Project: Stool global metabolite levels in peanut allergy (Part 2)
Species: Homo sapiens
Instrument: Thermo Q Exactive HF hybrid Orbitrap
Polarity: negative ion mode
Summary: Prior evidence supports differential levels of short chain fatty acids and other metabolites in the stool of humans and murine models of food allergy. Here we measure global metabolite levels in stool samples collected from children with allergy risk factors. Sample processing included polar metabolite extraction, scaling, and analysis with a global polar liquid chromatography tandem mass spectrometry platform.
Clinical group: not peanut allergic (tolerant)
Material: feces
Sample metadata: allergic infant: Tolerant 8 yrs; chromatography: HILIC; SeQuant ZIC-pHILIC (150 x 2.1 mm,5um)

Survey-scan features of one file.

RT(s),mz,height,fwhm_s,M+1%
315,243.123,1.4e5,9,-
315,157.122,1.4e5,6,-
315,101.042,9.3e4,21,-
315,133.050,6.7e4,21,-
315,77.939,5.9e4,24,-
315,70.693,5.6e4,28,-
315,241.144,5.4e4,17,-
315,121.780,5.3e4,18,-
315,77.750,4.7e4,15,-
316,231.134,2.0e5,28,-
316,331.118,1.9e5,16,-
316,144.975,1.7e5,8,-
316,220.061,1.6e5,6,-
316,96.223,1.1e5,13,-
316,70.696,1.1e5,8,-
316,190.054,1.1e5,6,-
316,121.785,9.9e4,22,-
316,77.942,8.6e4,19,-
316,770.412,6.4e4,21,-
316,77.829,4.8e4,15,-
316,169.098,4.7e4,22,-
317,91.054,2.2e5,4,-
317,99.044,2.1e5,16,-
317,129.055,1.4e5,17,-
317,86.360,6.5e4,16,-
317,70.697,5.7e4,22,-
317,138.565,4.9e4,26,-
317,77.817,4.1e4,15,-
319,157.061,1.8e5,10,-
319,423.275,1.5e5,7,-
319,107.875,1.1e5,13,-
319,96.221,6.2e4,16,-
319,159.062,4.4e4,14,-
320,135.044,2.3e5,32,-
320,222.091,1.9e5,7,-
320,197.081,1.7e5,11,-
320,253.144,5.6e4,11,-
320,143.070,4.6e4,22,-
320,77.772,3.5e4,17,-
322,166.053,2.4e5,17,-
322,269.103,1.1e5,8,-
322,189.076,1.1e5,17,-
322,107.880,9.4e4,25,-
322,86.362,8.3e4,20,-
322,77.944,7.7e4,22,-
322,199.097,4.7e4,13,-
322,236.092,4.5e4,20,-
323,175.097,2.0e5,10,-
323,153.029,1.9e5,13,-
323,278.103,1.3e5,13,-
323,255.160,5.2e4,14,-
323,210.125,4.9e4,17,-
323,182.081,4.6e4,34,-
325,133.991,2.3e5,7,-
325,144.065,1.5e5,11,-
325,106.040,1.4e5,10,-
325,187.060,1.3e5,10,-
325,185.056,9.0e4,14,-
325,211.072,5.0e4,10,-
325,320.134,3.3e4,10,-
326,271.082,2.4e5,49,-
326,214.108,2.1e5,23,-
326,115.076,1.7e5,40,-
326,217.108,1.6e5,23,-
326,143.034,1.1e5,17,-
326,87.088,9.3e4,10,-
326,319.130,9.1e4,4,-
326,210.077,5.2e4,10,-
326,113.023,3.3e4,10,-
328,146.060,2.3e5,12,-
328,157.123,1.8e5,19,-
328,203.056,1.4e5,68,-
328,187.061,1.4e5,17,-
328,146.081,1.2e5,17,-
328,102.063,1.1e5,25,-
328,217.071,1.0e5,10,-
328,80.011,9.4e4,6,-
328,109.039,8.2e4,16,-
328,85.028,7.9e4,9,-
328,167.034,7.5e4,7,-
328,219.087,7.2e4,36,-
328,317.086,7.1e4,16,-
328,231.087,6.7e4,41,-
328,270.098,6.6e4,10,-
328,184.470,3.3e4,7,-
329,224.056,1.3e5,24,-
329,289.165,1.2e5,40,-
329,271.155,9.4e4,18,-
329,244.119,9.2e4,16,-
329,133.991,9.1e4,6,-
329,247.155,8.3e4,13,-
329,255.088,8.1e4,37,-
329,173.081,7.0e4,21,-
329,91.039,6.7e4,4,-
329,251.077,6.4e4,16,-
329,140.071,3.7e4,14,-
331,190.097,1.4e5,14,-
331,87.237,1.0e5,12,-
331,114.569,9.4e4,7,-
331,471.232,7.9e4,9,-
